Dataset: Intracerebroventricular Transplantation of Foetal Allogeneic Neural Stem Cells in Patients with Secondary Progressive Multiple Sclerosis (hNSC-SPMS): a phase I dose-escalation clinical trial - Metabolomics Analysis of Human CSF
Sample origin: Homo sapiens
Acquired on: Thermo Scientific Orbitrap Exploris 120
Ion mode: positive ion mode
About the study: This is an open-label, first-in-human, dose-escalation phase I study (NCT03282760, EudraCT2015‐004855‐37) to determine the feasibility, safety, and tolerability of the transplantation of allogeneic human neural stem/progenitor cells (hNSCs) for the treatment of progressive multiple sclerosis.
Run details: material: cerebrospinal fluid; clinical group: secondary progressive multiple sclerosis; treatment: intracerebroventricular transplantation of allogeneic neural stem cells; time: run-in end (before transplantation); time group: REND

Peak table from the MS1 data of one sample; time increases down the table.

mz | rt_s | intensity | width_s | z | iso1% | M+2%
156.042 | 38 | 1.4e5 | 2 | - | - | -
636.148 | 38 | 1.2e5 | 2 | - | - | -
463.026 | 38 | 1.1e5 | 1 | - | - | -
131.904 | 38 | 8.4e4 | 2 | - | - | -
949.809 | 38 | 7.4e4 | 1 | - | - | -
963.817 | 39 | 7.7e5 | 1 | 1 | 28 | -
760.355 | 39 | 7.3e5 | 1 | 2 | 60 | -
828.343 | 39 | 6.8e5 | 1 | 1 | 19 | -
726.362 | 39 | 6.6e5 | 1 | 2 | 123 | -
801.836 | 39 | 6.5e5 | 1 | 1 | 17 | -
356.910 | 39 | 6.4e5 | 2 | - | - | -
794.349 | 39 | 6.3e5 | 2 | 2 | 115 | -
941.322 | 39 | 6.2e5 | 1 | - | - | -
767.842 | 39 | 6.1e5 | 1 | 1 | 23 | -
733.849 | 39 | 6.1e5 | 1 | - | - | -
628.859 | 39 | 5.9e5 | 1 | - | - | -
862.337 | 39 | 5.5e5 | 1 | 2 | 114 | -
835.829 | 39 | 5.5e5 | 1 | - | - | -
692.368 | 39 | 5.4e5 | 2 | 2 | 79 | -
560.872 | 39 | 5.3e5 | 2 | - | - | -
665.861 | 39 | 5.2e5 | 1 | - | - | -
896.330 | 39 | 5.1e5 | 1 | 2 | 90 | -
880.819 | 39 | 4.6e5 | 1 | - | - | -
696.847 | 39 | 4.5e5 | 2 | - | - | -
365.194 | 39 | 3.9e5 | 4 | - | - | -
903.817 | 39 | 3.5e5 | 1 | - | - | -
321.240 | 39 | 3.1e5 | 4 | - | - | -
779.340 | 39 | 2.8e5 | 1 | - | - | -
900.808 | 39 | 2.7e5 | 1 | - | - | -
768.343 | 39 | 2.7e5 | 1 | 2 | 51 | -
964.318 | 39 | 2.7e5 | 2 | 2 | 82 | -
631.867 | 39 | 2.4e5 | 1 | - | - | -
756.845 | 39 | 2.4e5 | 1 | - | - | -
589.885 | 39 | 2.3e5 | 1 | - | - | -
870.325 | 39 | 2.1e5 | 1 | - | - | -
722.851 | 39 | 2.0e5 | 1 | - | - | -
291.193 | 39 | 1.8e5 | 4 | - | - | -
892.820 | 39 | 1.7e5 | 1 | - | - | -
712.819 | 39 | 1.6e5 | 2 | - | - | -
688.858 | 39 | 1.6e5 | 1 | - | - | -
542.928 | 39 | 1.5e5 | 1 | - | - | -
644.832 | 39 | 1.5e5 | 1 | - | - | -
960.807 | 39 | 1.5e5 | 1 | - | - | -
319.224 | 39 | 1.4e5 | 4 | - | - | -
193.131 | 39 | 1.4e5 | 3 | - | - | -
181.047 | 39 | 1.1e5 | 2 | - | - | -
666.363 | 39 | 1.1e5 | 1 | - | - | -
791.340 | 39 | 9.4e4 | 1 | - | - | -
187.058 | 39 | 8.8e4 | 1 | - | - | -
128.904 | 39 | 8.1e4 | 2 | - | - | -
307.188 | 39 | 7.9e4 | 1 | - | - | -
699.855 | 39 | 8.0e5 | 1 | - | - | -
812.832 | 39 | 7.8e5 | 1 | - | - | -
424.897 | 39 | 7.7e5 | 2 | - | - | -
601.385 | 39 | 7.1e5 | 1 | - | - | -
718.838 | 39 | 6.7e5 | 1 | - | - | -
310.913 | 39 | 6.6e5 | 1 | - | - | -
582.863 | 39 | 6.4e5 | 1 | - | - | -
642.863 | 39 | 6.4e5 | 1 | - | - | -
650.851 | 39 | 6.2e5 | 1 | - | - | -
293.209 | 39 | 5.7e5 | 4 | - | - | -
786.825 | 39 | 5.4e5 | 1 | - | - | -
846.826 | 39 | 5.4e5 | 1 | - | - | -
161.128 | 39 | 5.1e5 | 3 | - | - | -
764.834 | 39 | 4.9e5 | 1 | - | - | -
869.823 | 39 | 4.9e5 | 1 | - | - | -
174.938 | 39 | 4.1e5 | 2 | - | - | -
832.821 | 39 | 4.1e5 | 1 | - | - | -
937.810 | 39 | 3.7e5 | 1 | - | - | -
381.298 | 39 | 3.1e5 | 4 | - | - | -
854.813 | 39 | 2.9e5 | 1 | - | - | -
441.189 | 39 | 2.9e5 | 3 | - | - | -
152.947 | 39 | 2.8e5 | 2 | - | - | -
327.052 | 39 | 2.5e5 | 2 | - | - | -
711.352 | 39 | 2.4e5 | 1 | - | - | -
169.095 | 39 | 2.3e5 | 2 | - | - | -
406.953 | 39 | 2.2e5 | 1 | - | - | -
244.924 | 39 | 2.1e5 | 1 | - | - | -
707.170 | 39 | 4.0e5 | 4 | - | - | -
185.042 | 39 | 4.0e5 | 4 | - | - | -
411.094 | 39 | 3.1e5 | 4 | - | - | -
106.951 | 39 | 2.7e5 | 1 | - | - | -
178.059 | 39 | 1.6e5 | 2 | - | - | -
203.223 | 39 | 1.6e5 | 4 | - | - | -
493.203 | 39 | 1.6e5 | 2 | - | - | -
575.106 | 39 | 1.5e5 | 3 | - | - | -
277.214 | 39 | 1.4e5 | 3 | - | - | -
195.099 | 39 | 1.4e5 | 3 | - | - | -
709.168 | 39 | 1.3e5 | 3 | - | - | -
122.058 | 39 | 1.3e5 | 3 | - | - | -
278.893 | 39 | 4.1e5 | 1 | - | - | -
287.070 | 39 | 3.8e5 | 1 | - | - | -
183.110 | 39 | 3.8e5 | 1 | - | - | -
181.083 | 39 | 1.4e5 | 3 | - | - | -
185.115 | 39 | 1.3e5 | 3 | - | - | -
383.204 | 39 | 1.2e5 | 4 | - | - | -
656.714 | 40 | 6.1e5 | 1 | - | - | -
234.894 | 40 | 5.9e5 | 1 | - | - | -
224.865 | 40 | 5.9e5 | 1 | - | - | -
150.932 | 40 | 4.8e5 | 1 | - | - | -
398.741 | 40 | 8.0e5 | 1 | - | - | -
554.646 | 40 | 7.8e5 | 1 | - | - | -
98.919 | 40 | 7.3e5 | 1 | - | - | -
188.176 | 40 | 5.5e5 | 1 | - | - | -
142.901 | 40 | 3.3e5 | 1 | - | - | -
150.014 | 40 | 2.0e5 | 1 | - | - | -
708.170 | 40 | 1.8e5 | 4 | - | - | -
337.075 | 40 | 1.4e5 | 3 | - | - | -
98.920 | 40 | 1.3e5 | 1 | - | - | -
722.487 | 40 | 7.8e5 | 1 | - | - | -
506.626 | 40 | 7.8e5 | 1 | - | - | -
270.798 | 40 | 7.6e5 | 1 | - | - | -
724.484 | 40 | 7.4e5 | 1 | - | - | -
544.617 | 40 | 7.4e5 | 1 | - | - | -
364.916 | 40 | 7.0e5 | 1 | - | - | -
225.034 | 40 | 7.0e5 | 1 | - | - | -
366.913 | 40 | 6.6e5 | 1 | - | - | -
378.729 | 40 | 6.6e5 | 1 | - | - | -
330.753 | 40 | 6.6e5 | 1 | - | - | -
504.629 | 40 | 6.2e5 | 1 | - | - | -
564.585 | 40 | 5.8e5 | 1 | - | - | -
424.872 | 40 | 5.6e5 | 1 | - | - | -
508.624 | 40 | 5.1e5 | 1 | - | - | -
274.792 | 40 | 5.1e5 | 1 | - | - | -
602.576 | 40 | 5.0e5 | 1 | - | - | -
566.582 | 40 | 5.0e5 | 1 | - | - | -
386.715 | 40 | 4.9e5 | 1 | - | - | -
622.544 | 40 | 4.8e5 | 1 | - | - | -
482.830 | 40 | 4.8e5 | 1 | - | - | -
308.955 | 40 | 4.7e5 | 2 | - | - | -
332.750 | 40 | 4.6e5 | 1 | - | - | -
422.875 | 40 | 4.4e5 | 1 | - | - | -
504.872 | 40 | 4.3e5 | 1 | - | - | -
444.674 | 40 | 4.3e5 | 1 | - | - | -
898.359 | 40 | 4.0e5 | 1 | - | - | -
328.756 | 40 | 3.8e5 | 1 | - | - | -
426.869 | 40 | 3.7e5 | 1 | - | - | -
540.789 | 40 | 3.5e5 | 1 | - | - | -
502.875 | 40 | 3.5e5 | 1 | - | - | -
316.986 | 40 | 3.3e5 | 1 | - | - | -
320.770 | 40 | 3.2e5 | 1 | - | - | -
600.745 | 40 | 3.2e5 | 1 | - | - | -
212.839 | 40 | 3.2e5 | 1 | - | - | -
250.996 | 40 | 3.0e5 | 1 | - | - | -
598.748 | 40 | 2.9e5 | 1 | - | - | -
554.602 | 40 | 2.8e5 | 1 | - | - | -
214.836 | 40 | 2.3e5 | 1 | - | - | -
368.910 | 40 | 1.9e5 | 1 | - | - | -
538.792 | 40 | 1.8e5 | 1 | - | - | -
506.869 | 40 | 1.8e5 | 1 | - | - | -
602.742 | 40 | 1.7e5 | 1 | - | - | -
660.701 | 40 | 1.3e5 | 1 | - | - | -
259.028 | 40 | 1.2e5 | 1 | - | - | -
151.048 | 41 | 7.8e5 | 1 | - | - | -
672.713 | 41 | 7.6e5 | 1 | - | - | -
554.798 | 41 | 7.4e5 | 1 | - | - | -
306.957 | 41 | 7.4e5 | 2 | - | - | -
846.589 | 41 | 6.7e5 | 1 | - | - | -
498.837 | 41 | 6.6e5 | 1 | - | - | -
120.066 | 41 | 6.5e5 | 1 | - | - | -
728.674 | 41 | 6.2e5 | 1 | - | - | -
152.032 | 41 | 5.8e5 | 1 | - | - | -
90.055 | 41 | 5.8e5 | 1 | - | - | -
786.633 | 41 | 5.7e5 | 1 | - | - | -
550.804 | 41 | 5.3e5 | 1 | - | - | -
156.077 | 41 | 5.2e5 | 1 | - | - | -
608.763 | 41 | 4.6e5 | 1 | - | - | -
788.630 | 41 | 4.6e5 | 1 | - | - | -
614.754 | 41 | 4.6e5 | 1 | - | - | -
730.672 | 41 | 4.5e5 | 1 | - | - | -
145.049 | 41 | 4.3e5 | 1 | - | - | -
258.110 | 41 | 4.1e5 | 1 | - | - | -
164.029 | 41 | 3.8e5 | 1 | - | - | -
666.722 | 41 | 3.5e5 | 1 | - | - | -
480.833 | 41 | 3.4e5 | 1 | - | - | -
556.795 | 41 | 3.1e5 | 1 | - | - | -
542.786 | 41 | 2.9e5 | 1 | - | - | -
674.709 | 41 | 2.7e5 | 1 | - | - | -
484.828 | 41 | 2.6e5 | 2 | - | - | -
658.706 | 41 | 2.6e5 | 2 | - | - | -
510.817 | 41 | 2.5e5 | 1 | - | - | -
328.999 | 41 | 2.3e5 | 1 | - | - | -
184.073 | 41 | 2.1e5 | 1 | - | - | -
261.094 | 41 | 1.5e5 | 1 | - | - | -
544.784 | 41 | 9.4e4 | 1 | - | - | -
261.011 | 41 | 7.8e5 | 1 | - | - | -
264.119 | 41 | 6.0e5 | 1 | - | - | -
616.948 | 41 | 4.1e5 | 1 | - | - | -
614.951 | 41 | 3.3e5 | 1 | - | - | -
436.884 | 41 | 3.2e5 | 1 | - | - | -
263.008 | 41 | 2.5e5 | 1 | - | - | -
792.821 | 41 | 2.0e5 | 1 | - | - | -
734.862 | 41 | 1.6e5 | 1 | - | - | -
429.062 | 41 | 1.6e5 | 1 | - | - | -
674.906 | 41 | 1.2e5 | 1 | - | - | -
732.865 | 41 | 1.1e5 | 1 | - | - | -
316.111 | 41 | 8.0e5 | 1 | - | - | -
152.022 | 41 | 5.9e5 | 1 | - | - | -
127.039 | 41 | 5.2e5 | 69 | - | - | -
499.033 | 41 | 4.6e5 | 1 | - | - | -
501.030 | 41 | 3.1e5 | 1 | - | - | -
102.055 | 41 | 2.7e5 | 68 | - | - | -
276.119 | 41 | 2.2e5 | 1 | - | - | -
117.055 | 41 | 2.2e5 | 2 | - | - | -
211.019 | 41 | 2.1e5 | 1 | - | - | -
103.039 | 41 | 1.9e5 | 2 | - | - | -
99.044 | 41 | 1.7e5 | 1 | - | - | -
85.028 | 41 | 1.5e5 | 1 | - | - | -
115.039 | 41 | 1.3e5 | 4 | - | - | -
101.096 | 41 | 1.2e5 | 2 | - | - | -
332.095 | 42 | 3.4e5 | 1 | - | - | -
310.113 | 42 | 2.6e5 | 2 | - | - | -
233.063 | 42 | 2.2e5 | 2 | - | - | -
87.081 | 42 | 2.0e5 | 1 | - | - | -
133.074 | 42 | 1.9e5 | 1 | - | - | -
354.077 | 42 | 1.9e5 | 2 | - | - | -
170.033 | 42 | 1.8e5 | 1 | - | - | -
163.060 | 42 | 1.4e5 | 2 | - | - | -
412.036 | 42 | 1.1e5 | 1 | - | - | -
162.998 | 42 | 1.1e5 | 2 | - | - | -
335.095 | 42 | 8.7e4 | 2 | - | - | -
198.087 | 42 | 7.1e5 | 1 | - | - | -
187.058 | 42 | 5.1e5 | 1 | - | - | -
247.092 | 42 | 3.1e5 | 2 | - | - | -
246.108 | 42 | 2.8e5 | 1 | - | - | -
235.079 | 42 | 2.4e5 | 2 | - | - | -
268.090 | 42 | 2.2e5 | 1 | - | - | -
129.054 | 42 | 1.7e5 | 2 | - | - | -
131.118 | 42 | 1.4e5 | 1 | - | - | -
186.076 | 42 | 8.5e4 | 3 | - | - | -
579.171 | 42 | 7.4e4 | 2 | - | - | -
374.097 | 42 | 5.9e4 | 9 | - | - | -
257.074 | 42 | 5.1e5 | 1 | - | - | -
244.079 | 42 | 5.0e5 | 2 | - | - | -
256.093 | 42 | 4.9e5 | 1 | - | - | -
146.092 | 42 | 4.0e5 | 1 | - | - | -
194.118 | 42 | 3.5e5 | 2 | - | - | -
226.107 | 42 | 3.0e5 | 1 | - | - | -
102.128 | 42 | 2.2e5 | 1 | - | - | -
144.102 | 42 | 2.2e5 | 1 | - | - | -
190.071 | 42 | 1.2e5 | 1 | - | - | -
269.074 | 42 | 9.2e4 | 1 | - | - | -
270.967 | 42 | 8.7e4 | 3 | - | - | -
292.103 | 42 | 8.7e4 | 2 | - | - | -
165.055 | 42 | 8.0e5 | 1 | - | - | -
247.042 | 42 | 7.7e5 | 1 | - | - | -
268.104 | 42 | 7.3e5 | 1 | - | - | -
96.045 | 42 | 7.3e5 | 1 | - | - | -
258.980 | 42 | 6.3e5 | 1 | - | - | -
144.982 | 42 | 6.3e5 | 1 | - | - | -
261.058 | 42 | 5.9e5 | 1 | - | - | -
308.091 | 42 | 5.6e5 | 1 | - | - | -
439.044 | 42 | 4.9e5 | 1 | - | - | -
157.097 | 42 | 4.8e5 | 1 | - | - | -
212.975 | 42 | 4.4e5 | 1 | - | - | -
166.072 | 42 | 3.9e5 | 1 | - | - | -
148.060 | 42 | 3.7e5 | 1 | - | - | -
206.012 | 42 | 3.7e5 | 1 | - | - | -
267.059 | 42 | 3.6e5 | 1 | - | - | -
152.047 | 42 | 3.4e5 | 1 | - | - | -
274.092 | 42 | 3.2e5 | 1 | - | - | -
262.165 | 42 | 3.2e5 | 1 | - | - | -
283.140 | 42 | 3.2e5 | 1 | - | - | -
224.128 | 42 | 3.1e5 | 1 | - | - | -
171.113 | 42 | 3.1e5 | 1 | - | - | -
261.144 | 42 | 2.9e5 | 1 | - | - | -
316.939 | 42 | 2.8e5 | 1 | - | - | -
72.081 | 42 | 2.8e5 | 1 | - | - | -
314.085 | 42 | 2.7e5 | 1 | - | - | -
158.118 | 42 | 2.6e5 | 2 | - | - | -
94.065 | 42 | 2.5e5 | 1 | - | - | -
228.087 | 42 | 2.5e5 | 1 | - | - | -
242.001 | 42 | 2.5e5 | 1 | - | - | -
175.002 | 42 | 2.4e5 | 1 | - | - | -
270.958 | 42 | 2.3e5 | 1 | - | - | -
226.045 | 42 | 2.3e5 | 1 | - | - | -
152.071 | 42 | 2.1e5 | 1 | - | - | -
278.962 | 42 | 1.9e5 | 1 | - | - | -
242.986 | 42 | 1.8e5 | 1 | - | - | -
119.016 | 42 | 1.7e5 | 1 | - | - | -
189.073 | 42 | 1.5e5 | 1 | - | - | -
150.998 | 42 | 1.3e5 | 1 | - | - | -
257.113 | 42 | 1.2e5 | 1 | - | - | -
193.097 | 42 | 1.2e5 | 1 | - | - | -
115.050 | 42 | 1.1e5 | 2 | - | - | -
258.933 | 42 | 1.1e5 | 2 | - | - | -
158.081 | 42 | 8.0e4 | 5 | - | - | -
158.154 | 42 | 7.8e4 | 9 | - | - | -
156.102 | 42 | 7.4e4 | 2 | - | - | -
273.048 | 42 | 7.3e4 | 1 | - | - | -
113.035 | 42 | 6.4e4 | 2 | - | - | -
142.086 | 42 | 6.3e4 | 2 | - | - | -
143.082 | 42 | 4.9e4 | 3 | - | - | -
181.053 | 43 | 6.1e5 | 1 | - | - | -
135.003 | 43 | 5.7e5 | 2 | - | - | -
205.008 | 43 | 4.5e5 | 1 | - | - | -
250.038 | 43 | 4.4e5 | 1 | - | - | -
120.081 | 43 | 3.7e5 | 1 | - | - | -
217.105 | 43 | 3.1e5 | 2 | - | - | -
168.063 | 43 | 3.0e5 | 1 | - | - | -
299.258 | 43 | 2.9e5 | 85 | - | - | -
182.985 | 43 | 2.8e5 | 1 | - | - | -
146.081 | 43 | 2.7e5 | 2 | - | - | -
141.959 | 43 | 2.6e5 | 2 | - | - | -
173.079 | 43 | 2.2e5 | 2 | - | - | -
86.060 | 43 | 1.9e5 | 2 | - | - | -
593.158 | 43 | 1.8e5 | 84 | - | - | -
128.071 | 43 | 1.6e5 | 9 | - | - | -
191.962 | 43 | 1.3e5 | 2 | - | - | -
233.982 | 43 | 1.2e5 | 2 | - | - | -
124.039 | 43 | 1.1e5 | 76 | - | - | -
285.206 | 43 | 7.3e4 | 4 | - | - | -
210.050 | 43 | 6.9e4 | 1 | - | - | -
172.977 | 43 | 2.1e5 | 2 | - | - | -
151.035 | 43 | 1.3e5 | 3 | - | - | -
226.990 | 43 | 1.2e5 | 1 | - | - | -
231.084 | 43 | 7.9e4 | 2 | - | - | -
295.227 | 43 | 7.1e4 | 3 | - | - | -
239.149 | 43 | 7.0e4 | 3 | - | - | -
76.039 | 43 | 6.6e4 | 3 | - | - | -
184.980 | 43 | 6.5e4 | 2 | - | - | -
248.904 | 43 | 5.8e4 | 1 | - | - | -
128.019 | 43 | 5.5e4 | 1 | - | - | -
218.920 | 43 | 5.0e4 | 1 | - | - | -
477.146 | 43 | 2.7e5 | 11 | 1 | 34 | -
261.131 | 43 | 2.2e5 | 2 | - | - | -
285.242 | 43 | 1.2e5 | 15 | - | - | -
272.230 | 43 | 1.1e5 | 75 | - | - | -
265.023 | 43 | 8.3e4 | 3 | - | - | -
384.120 | 43 | 8.1e4 | 2 | - | - | -
195.123 | 43 | 6.7e4 | 2 | - | - | -
322.964 | 43 | 5.7e4 | 2 | - | - | -
552.801 | 43 | 5.2e4 | 1 | - | - | -
258.818 | 43 | 2.1e5 | 4 | - | - | -
374.735 | 43 | 1.0e5 | 4 | - | - | -
312.782 | 43 | 8.5e4 | 5 | - | - | -
430.697 | 43 | 7.4e4 | 4 | - | - | -
187.126 | 43 | 6.7e4 | 8 | - | - | -
84.045 | 44 | 5.6e5 | 68 | - | - | -
205.097 | 44 | 1.5e5 | 4 | - | - | -
314.779 | 44 | 1.3e5 | 5 | - | - | -
582.207 | 44 | 9.5e4 | 4 | - | - | -
316.776 | 44 | 8.9e4 | 4 | - | - | -
99.014 | 44 | 7.9e4 | 1 | - | - | -
668.177 | 44 | 6.8e4 | 35 | - | - | -
432.694 | 44 | 6.5e4 | 4 | - | - | -
370.741 | 44 | 6.0e4 | 4 | - | - | -
441.189 | 44 | 5.8e4 | 2 | - | - | -
405.107 | 44 | 5.8e4 | 11 | - | - | -
311.222 | 44 | 5.0e4 | 6 | - | - | -
185.128 | 44 | 1.8e5 | 3 | - | - | -
188.071 | 44 | 1.0e5 | 3 | - | - | -
266.776 | 45 | 1.2e5 | 6 | - | - | -
382.693 | 46 | 9.3e4 | 7 | - | - | -
147.003 | 46 | 1.5e5 | 2 | - | - | -
204.961 | 46 | 6.4e4 | 3 | - | - | -
200.975 | 46 | 6.3e4 | 3 | - | - | -
262.920 | 46 | 5.4e4 | 2 | - | - | -
125.071 | 46 | 7.7e4 | 3 | - | - | -
268.773 | 46 | 6.0e4 | 5 | - | - | -
380.696 | 46 | 5.3e4 | 6 | - | - | -
384.690 | 46 | 7.4e4 | 5 | - | - | -
236.998 | 47 | 1.9e5 | 4 | - | - | -
208.817 | 47 | 1.3e5 | 6 | - | - | -
258.980 | 47 | 8.1e4 | 3 | - | - | -
176.952 | 47 | 6.2e4 | 8 | - | - | -
324.735 | 47 | 1.3e5 | 6 | - | - | -
189.888 | 47 | 1.2e5 | 6 | - | - | -
178.993 | 47 | 1.2e5 | 4 | - | - | -
264.779 | 47 | 9.0e4 | 6 | - | - | -
132.987 | 47 | 8.5e4 | 4 | - | - | -
213.983 | 47 | 7.1e4 | 7 | - | - | -
220.019 | 47 | 5.2e4 | 3 | - | - | -
442.649 | 47 | 4.6e4 | 5 | - | - | -
174.957 | 47 | 2.0e5 | 8 | - | - | -
191.885 | 47 | 6.8e4 | 6 | - | - | -
149.940 | 47 | 4.2e5 | 11 | - | - | -
206.820 | 47 | 1.3e5 | 6 | - | - | -
322.738 | 47 | 9.5e4 | 6 | - | - | -
173.957 | 47 | 6.8e4 | 8 | - | - | -
189.972 | 47 | 5.9e4 | 8 | - | - | -
326.732 | 48 | 9.5e4 | 6 | - | - | -
125.986 | 48 | 7.8e4 | 6 | - | - | -
163.956 | 48 | 5.2e4 | 8 | - | - | -
131.930 | 48 | 5.4e5 | 11 | - | - | -
298.829 | 48 | 6.2e4 | 4 | - | - | -
176.954 | 48 | 5.0e4 | 7 | - | - | -
133.927 | 48 | 1.7e5 | 10 | - | - | -
167.013 | 48 | 5.3e4 | 10 | - | - | -
180.951 | 48 | 4.7e4 | 8 | - | - | -
151.937 | 49 | 1.5e5 | 8 | - | - | -
170.961 | 49 | 1.5e5 | 10 | - | - | -
73.532 | 49 | 1.2e5 | 4 | - | - | -
83.536 | 49 | 1.1e5 | 6 | - | - | -
127.979 | 49 | 4.1e5 | 4 | - | - | -
169.006 | 49 | 9.8e4 | 4 | - | - | -
150.020 | 49 | 6.7e4 | 4 | - | - | -
308.858 | 49 | 5.7e4 | 5 | - | - | -
280.995 | 49 | 5.0e4 | 6 | - | - | -
105.520 | 49 | 3.8e5 | 5 | - | - | -
